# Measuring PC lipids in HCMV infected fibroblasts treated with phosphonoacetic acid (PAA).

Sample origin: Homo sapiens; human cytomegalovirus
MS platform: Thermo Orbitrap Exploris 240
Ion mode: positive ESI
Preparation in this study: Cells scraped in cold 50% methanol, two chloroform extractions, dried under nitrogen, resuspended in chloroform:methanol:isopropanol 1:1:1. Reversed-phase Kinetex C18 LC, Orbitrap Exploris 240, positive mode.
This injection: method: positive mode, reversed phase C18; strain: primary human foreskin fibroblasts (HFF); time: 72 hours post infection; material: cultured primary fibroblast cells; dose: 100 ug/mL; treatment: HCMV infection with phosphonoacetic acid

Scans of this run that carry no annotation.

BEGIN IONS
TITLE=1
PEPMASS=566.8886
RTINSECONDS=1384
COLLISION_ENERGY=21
68.4752 892
83.2941 949
89.5377 927
90.6766 951
209.2811 999
395.9695 980
448.6207 882
END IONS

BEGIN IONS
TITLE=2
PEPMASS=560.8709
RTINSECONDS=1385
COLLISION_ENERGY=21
60.6215 942
64.1673 843
67.5466 943
76.3786 884
82.4712 865
82.9725 914
104.3304 998
128.4434 999
136.3518 975
280.6018 922
END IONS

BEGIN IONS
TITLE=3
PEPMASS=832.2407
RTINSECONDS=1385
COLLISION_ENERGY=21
149.0449 81
221.0834 68
281.0509 74
285.0095 83
299.0613 188
355.0697 482
359.0278 75
415.0370 117
419.9669 53
436.7161 56
478.7321 50
526.1677 52
832.2400 999
END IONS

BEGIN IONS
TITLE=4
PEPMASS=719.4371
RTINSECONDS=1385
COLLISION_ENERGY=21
79.3576 839
107.4524 999
154.3684 842
165.6742 902
244.6057 955
END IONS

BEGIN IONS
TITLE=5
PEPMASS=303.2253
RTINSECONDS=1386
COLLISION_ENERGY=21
64.0739 204
102.1277 826
117.0132 187
203.0858 999
END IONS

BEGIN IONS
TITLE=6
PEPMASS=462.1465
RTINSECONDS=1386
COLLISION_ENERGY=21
75.0136 378
162.1231 315
179.8648 327
203.0851 999
252.7866 313
384.1823 446
443.9910 382
END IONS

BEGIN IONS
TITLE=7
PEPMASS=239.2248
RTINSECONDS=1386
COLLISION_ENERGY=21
74.9882 288
78.0656 313
89.0599 310
102.1277 999
103.9545 292
END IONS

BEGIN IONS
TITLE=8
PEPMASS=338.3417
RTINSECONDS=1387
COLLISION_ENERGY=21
79.0801 111
93.0387 117
141.9410 111
202.0779 582
203.0839 129
313.9225 116
338.3420 999
END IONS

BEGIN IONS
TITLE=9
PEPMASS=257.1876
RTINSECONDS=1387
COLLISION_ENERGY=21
65.0047 68
73.9795 75
87.0969 62
150.8845 58
171.0181 61
195.0122 87
202.0773 386
217.2313 69
229.2386 63
257.1876 999
END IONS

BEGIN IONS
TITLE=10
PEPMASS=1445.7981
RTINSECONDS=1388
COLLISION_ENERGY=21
178.0846 172
202.0778 999
213.2246 162
226.7751 164
361.8076 162
364.6873 149
400.0567 161
490.1964 193
500.8053 168
557.7036 185
781.9739 198
834.6445 185
1282.6252 184
END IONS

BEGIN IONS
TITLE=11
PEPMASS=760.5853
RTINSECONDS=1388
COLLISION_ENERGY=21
149.0448 504
184.0732 914
202.0775 999
281.0514 485
283.0480 285
299.0623 664
300.0621 364
301.0601 446
343.0149 278
355.0713 323
359.0293 374
361.0258 262
415.0374 264
760.5803 408
END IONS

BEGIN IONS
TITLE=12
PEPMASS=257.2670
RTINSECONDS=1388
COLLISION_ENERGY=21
61.0129 60
195.0140 62
202.0781 324
207.9307 67
257.2667 999
END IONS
